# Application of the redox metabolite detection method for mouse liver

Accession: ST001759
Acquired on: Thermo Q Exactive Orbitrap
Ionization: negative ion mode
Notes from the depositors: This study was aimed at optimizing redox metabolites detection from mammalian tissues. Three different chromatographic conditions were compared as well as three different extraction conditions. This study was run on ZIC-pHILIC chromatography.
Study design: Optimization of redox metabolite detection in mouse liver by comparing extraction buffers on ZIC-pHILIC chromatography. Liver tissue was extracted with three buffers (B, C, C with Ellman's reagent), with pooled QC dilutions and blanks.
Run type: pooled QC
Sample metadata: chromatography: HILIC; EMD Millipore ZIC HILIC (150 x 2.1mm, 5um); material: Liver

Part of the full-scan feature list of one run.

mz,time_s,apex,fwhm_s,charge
129.019,312,3.9e5,5,-
200.020,312,3.3e5,26,-
237.125,312,1.4e5,181,-
189.058,312,9.4e4,20,-
199.038,312,6.4e4,26,-
192.998,312,4.3e4,29,-
151.076,312,3.8e4,45,-
157.013,313,2.0e5,21,-
89.029,313,1.2e5,11,-
335.017,315,1.9e5,3,-
115.021,315,7.1e4,18,-
124.004,315,5.5e4,17,-
211.134,315,4.8e4,12,-
277.943,315,4.7e4,6,-
92.022,315,3.7e4,38,-
89.021,316,5.3e5,12,-
91.040,316,3.8e5,20,-
156.030,316,1.2e5,26,-
71.014,316,1.2e5,32,-
89.014,316,7.5e4,9,-
89.016,316,6.9e4,18,-
160.061,316,5.8e4,21,-
180.989,316,5.0e4,27,-
117.056,316,5.0e4,87,-
130.087,318,4.3e5,6,-
87.009,318,1.9e5,33,-
89.002,318,9.5e4,9,-
288.986,318,5.9e4,8,-
223.009,318,3.6e4,11,-
197.006,319,9.6e4,17,-
235.121,319,7.3e4,26,-
270.975,319,6.1e4,21,-
522.911,319,5.6e4,5,-
201.023,319,4.8e4,12,-
149.994,319,3.7e4,20,-
311.169,320,5.2e5,5,1
265.148,320,4.2e5,5,1
335.017,320,3.3e5,5,-
339.200,320,3.2e5,5,1
583.015,320,1.8e5,3,1
661.122,320,1.7e5,3,-
293.177,320,1.6e5,83,-
308.981,320,1.1e5,6,-
394.992,320,1.1e5,6,-
598.975,320,1.0e5,7,-
394.986,320,8.4e4,6,-
309.174,320,5.7e4,6,-
582.019,320,4.8e4,5,-
321.985,320,4.3e4,3,-
395.000,320,4.3e4,6,-
531.943,320,4.1e4,5,-
394.930,320,3.6e4,5,-
121.029,321,4.6e5,12,-
89.027,321,4.2e5,17,-
147.030,321,3.5e5,27,1
166.054,321,2.6e5,218,-
269.249,321,1.8e5,146,-
114.936,321,9.5e4,11,-
122.968,321,8.7e4,47,-
791.944,321,6.5e4,5,-
89.033,321,6.1e4,8,-
255.032,321,4.3e4,7,-
125.061,321,4.0e4,12,-
115.021,322,1.1e5,8,-
167.005,322,8.5e4,41,-
99.009,322,8.0e4,77,-
245.047,322,7.2e4,14,-
239.140,322,4.2e4,42,-
351.979,322,3.8e4,8,-
89.047,324,8.4e4,14,-
89.034,324,5.7e4,8,-
162.960,324,4.8e4,33,-
221.182,324,4.0e4,8,-
221.012,325,4.6e5,3,-
129.019,325,3.7e5,17,-
228.932,325,6.5e4,39,-
129.092,327,2.2e5,619,-
131.091,327,2.1e5,9,-
194.906,327,9.6e4,57,-
188.939,327,9.4e4,41,-
89.031,327,9.0e4,27,-
89.003,327,4.4e4,8,-
194.046,328,6.0e4,26,-
221.012,330,4.1e5,3,-
152.002,331,5.1e4,27,-
169.087,334,6.7e4,251,-
193.072,336,3.9e5,21,1
790.942,336,2.7e5,8,-
335.017,336,2.0e5,3,-
230.010,336,1.7e5,26,1
181.992,336,6.7e4,8,-
275.996,336,6.7e4,21,-
146.966,336,6.2e4,15,-
258.921,336,5.2e4,47,-
134.047,336,3.6e4,14,-
115.076,337,4.3e5,6,-
129.019,337,3.9e5,8,-
241.020,337,9.3e4,20,-
165.997,337,8.0e4,35,-
386.973,337,7.9e4,21,-
253.093,337,6.6e4,14,-
128.035,339,2.0e5,41,-
123.999,339,1.2e5,33,-
140.978,339,5.7e4,53,-
206.950,339,4.2e4,33,-
335.017,340,1.1e5,4,-
275.004,342,8.7e4,24,-
182.989,342,3.8e4,33,-
321.001,343,9.3e4,27,-
116.035,343,8.4e4,26,-
223.134,343,4.0e4,5,-
115.076,345,4.3e5,6,-
121.029,345,4.1e5,23,-
177.040,345,9.6e4,24,-
155.002,345,7.4e4,14,-
129.019,346,5.1e5,6,-
790.942,346,3.2e5,11,-
148.994,346,3.9e4,26,-
193.009,346,3.7e4,20,-
335.017,348,2.2e5,11,1
233.030,348,6.3e4,25,-
142.999,348,5.9e4,8,-
163.025,348,4.1e4,12,-
155.001,349,5.7e4,4,-
196.073,351,4.0e5,13,1
217.083,351,3.6e5,13,1
494.890,351,1.4e5,4,-
791.945,351,1.0e5,9,-
205.065,351,7.4e4,23,-
424.579,351,6.5e4,12,-
408.091,352,2.9e5,11,1
203.542,352,2.7e5,12,2
99.009,352,1.2e5,23,-
126.905,352,8.6e4,13,-
114.936,352,6.6e4,15,-
150.017,352,3.9e4,10,-
289.055,354,3.3e5,21,-
329.048,354,6.8e4,22,-
155.010,354,4.4e4,10,-
136.028,354,4.0e4,15,-
320.062,355,1.7e5,12,1
302.052,355,1.3e5,9,1
557.138,355,6.3e4,12,1
121.029,357,4.9e5,10,-
396.970,357,1.2e5,9,-
535.154,357,8.2e4,14,-
137.024,357,5.3e4,215,-
204.087,358,1.3e5,30,-
268.070,358,7.0e4,18,-
283.068,358,6.6e4,12,-
351.056,358,6.0e4,21,-
139.051,358,5.4e4,13,-
147.066,358,4.3e4,18,-
269.078,360,2.1e5,15,1
137.105,360,1.6e5,19,-
406.135,360,8.4e4,13,1
384.153,360,4.3e4,9,-
335.017,361,1.2e5,6,-
115.076,364,4.4e5,13,-
178.072,364,3.2e5,19,-
142.999,364,3.1e5,28,-
173.540,364,7.5e4,18,-
103.999,364,4.5e4,119,-
187.061,364,3.7e4,21,-
348.088,364,3.7e4,21,-
347.026,366,2.1e5,24,1
495.119,366,5.3e4,19,-
364.053,366,3.7e4,15,-
394.938,367,5.7e4,4,-
260.993,367,5.7e4,5,-
394.944,367,4.0e4,4,-
201.113,367,5.5e4,45,-
379.100,369,1.4e5,15,1
174.013,369,4.1e4,25,-
148.044,370,3.1e5,16,-
361.089,370,7.7e4,12,1
124.988,370,6.5e4,18,-
175.025,370,5.8e4,24,-
144.030,370,5.5e4,19,-
145.062,370,4.4e4,16,-
88.040,370,3.9e4,33,-
111.009,372,2.8e5,151,-
99.009,372,1.9e5,48,-
154.058,372,5.8e4,19,-
147.030,373,3.2e5,42,-
225.065,373,7.8e4,18,-
209.054,373,6.0e4,16,-
102.020,373,5.9e4,37,-
202.109,373,4.0e4,22,-
361.042,373,4.0e4,16,-
426.937,374,4.7e4,3,-
127.004,375,1.0e5,24,-
145.014,375,9.3e4,80,-
317.019,375,7.4e4,15,-
154.999,376,3.0e5,16,-
169.014,376,1.5e5,19,1
379.052,376,1.4e5,13,1
119.035,376,9.5e4,21,-
114.936,376,7.2e4,12,-
338.073,376,5.5e4,14,-
365.037,376,4.8e4,27,-
121.029,378,4.7e5,12,-
186.017,378,1.3e5,19,-
458.902,378,5.6e4,30,-
183.103,378,5.3e4,232,-
159.030,378,4.2e4,22,-
457.175,378,3.9e4,11,-
125.900,378,3.8e4,25,-
115.076,379,4.6e5,15,-
146.046,379,2.4e5,17,-
189.040,379,2.3e5,18,-
172.025,379,1.3e5,20,-
229.987,381,1.5e5,4,-
350.976,381,1.0e5,3,-
520.963,381,4.8e4,4,-
173.057,381,3.7e4,24,-
226.996,382,1.4e5,42,1
426.937,382,7.6e4,5,-
260.993,382,6.3e4,6,-
194.991,382,5.6e4,44,-
362.993,382,5.0e4,5,-
178.992,382,4.1e4,6,-
246.062,382,4.0e4,23,-
276.987,382,3.9e4,5,-
181.992,382,3.6e4,14,-
365.994,383,6.1e4,4,-
366.987,383,3.6e4,6,-
121.030,384,4.3e5,8,-
295.885,385,1.1e5,30,-
297.883,387,8.8e4,25,-
255.032,387,5.6e4,15,-
364.991,389,4.5e5,5,1
335.017,389,1.7e5,5,-
306.985,390,4.6e5,3,1
136.040,390,8.8e4,26,-
426.937,390,7.1e4,3,-
836.156,390,7.1e4,21,1
586.993,390,5.8e4,3,-
216.099,390,4.8e4,14,-
221.067,390,4.1e4,14,-
121.030,391,4.3e5,6,-
155.046,391,3.4e5,18,1
417.572,391,2.0e5,20,2
344.036,391,6.5e4,9,2
185.022,391,6.2e4,14,-
234.697,391,3.7e4,3,-
115.076,393,3.9e5,20,-
254.698,393,2.0e5,20,-
96.977,393,9.6e4,24,-
163.113,393,3.6e4,117,-
258.044,394,3.7e4,9,-
364.991,396,3.9e5,6,1
335.017,396,1.9e5,6,1
138.986,396,1.4e5,6,-
229.986,396,9.0e4,3,-
586.993,396,8.7e4,3,-
426.938,396,7.4e4,4,-
220.147,396,5.8e4,11,-
350.976,396,5.3e4,5,-
178.992,396,5.2e4,8,-
242.078,396,5.2e4,15,-
260.993,396,5.0e4,5,-
275.013,396,3.8e4,3,-
416.947,397,4.6e4,6,-
75.009,397,2.2e5,18,-
134.047,397,4.4e4,21,-
163.061,399,4.0e5,21,-
117.019,399,1.6e5,23,-
294.994,399,1.1e5,24,-
383.047,399,7.5e4,37,-
189.088,399,4.2e4,23,-
130.023,402,1.3e5,27,-
96.977,402,9.0e4,5,-
252.994,402,4.8e4,21,-
289.029,402,3.6e4,18,-
221.182,402,3.6e4,6,-
259.130,403,1.5e5,14,-
243.062,405,1.2e5,17,-
242.028,406,6.7e4,14,-
108.020,406,3.7e4,23,-
213.001,408,1.3e5,23,-
333.019,408,9.1e4,18,-
325.042,411,1.0e5,15,-
306.985,411,1.8e5,6,-
335.017,411,1.6e5,6,1
114.936,411,5.1e4,21,-
396.971,411,4.9e4,2,-
397.964,411,4.2e4,4,-
184.968,411,3.9e4,86,-
152.023,412,7.1e4,18,-
211.134,412,3.8e4,21,-
152.996,414,6.0e4,17,-
173.057,415,1.4e5,17,-
187.098,415,7.7e4,47,-
206.950,415,7.0e4,84,-
74.991,415,6.2e4,188,-
364.991,417,3.7e5,4,1
306.985,417,1.9e5,5,1
140.978,417,7.1e4,89,-
426.937,417,3.8e4,4,-
96.977,418,1.0e5,18,-
182.536,418,4.3e4,14,-
366.080,422,1.6e5,17,1
121.029,423,4.6e5,27,-
228.932,423,1.1e5,56,-
188.939,423,9.9e4,86,-
159.066,423,5.7e4,26,-
317.975,423,4.8e4,17,-
100.986,425,2.4e5,256,-
122.968,425,7.6e4,92,-
302.161,425,7.5e4,14,-
122.086,425,6.2e4,20,-
154.947,426,4.8e4,78,-
177.040,428,1.3e5,21,-
115.076,429,4.2e5,26,-
172.958,429,1.6e5,87,-
162.960,429,7.8e4,66,-
447.018,429,6.8e4,18,-
204.913,429,4.4e4,63,-
258.921,429,4.3e4,24,-
306.985,431,4.2e5,3,1
257.981,431,4.2e5,5,1
392.073,431,1.6e5,18,-
494.890,431,7.9e4,6,-
156.943,431,6.8e4,78,-
806.136,431,6.2e4,15,1
426.938,431,5.6e4,5,-
138.986,431,5.6e4,6,-
229.987,431,5.5e4,5,-
178.992,431,4.1e4,8,-
350.976,431,4.0e4,5,-
282.084,432,1.3e5,18,-
391.572,434,5.2e5,17,1
784.155,434,4.8e5,18,1
96.977,434,8.6e4,14,-
254.698,434,7.8e4,22,3
111.045,434,4.4e4,60,-
410.564,435,7.1e4,15,-
198.954,435,5.9e4,90,-
194.906,435,5.2e4,35,-
306.985,436,2.3e5,3,-
335.017,436,1.4e5,5,1
494.890,436,1.1e5,3,-
257.981,437,3.4e5,3,1
341.560,437,2.1e5,14,-
441.057,437,1.4e5,15,-
208.993,437,4.0e4,18,-
152.035,438,3.6e4,176,-
297.047,440,1.7e5,24,1
219.032,440,1.3e5,12,-
441.558,440,6.0e4,14,2
134.047,440,5.7e4,18,-
179.056,440,5.4e4,23,-
342.061,440,4.6e4,17,-
279.036,440,4.1e4,12,-
206.031,441,3.7e5,24,1
149.046,441,4.1e4,12,-
115.076,444,4.0e5,8,-
131.046,444,3.9e4,14,-
121.029,446,4.4e5,29,-
147.030,446,2.8e5,54,-
586.096,446,1.9e5,14,-
202.049,446,1.0e5,20,-
554.069,446,8.8e4,14,-
120.070,446,5.2e4,15,-
300.040,446,4.9e4,47,-
212.075,446,3.8e4,36,-
267.108,447,4.7e4,15,-
88.040,447,1.0e5,18,-
181.070,447,9.4e4,18,-
292.544,447,9.1e4,15,2
170.028,447,6.3e4,260,-
242.041,447,5.5e4,15,-
134.047,447,5.2e4,11,-
284.072,448,1.2e5,17,-
364.991,449,4.6e5,3,1
169.992,449,3.0e5,6,-
152.989,449,2.5e5,6,-
138.986,449,2.4e5,6,-
335.017,449,1.8e5,3,-
260.993,449,1.7e5,3,-
229.986,449,1.5e5,3,-
426.937,449,1.4e5,3,-
355.074,449,1.4e5,15,1
350.976,449,1.0e5,3,-
416.947,449,6.7e4,3,-
178.992,449,4.8e4,15,-
222.915,449,4.8e4,50,-
587.100,449,4.4e4,12,-
190.094,450,9.4e4,18,-
261.061,450,4.2e4,24,-
175.025,450,3.8e4,27,-
151.061,452,2.4e5,20,1
305.050,452,1.1e5,17,-
151.996,452,5.6e4,14,-
194.082,452,5.4e4,106,-
254.015,453,2.6e5,51,1
216.099,453,9.6e4,20,-
236.005,453,6.8e4,51,-
96.977,455,9.4e4,21,-
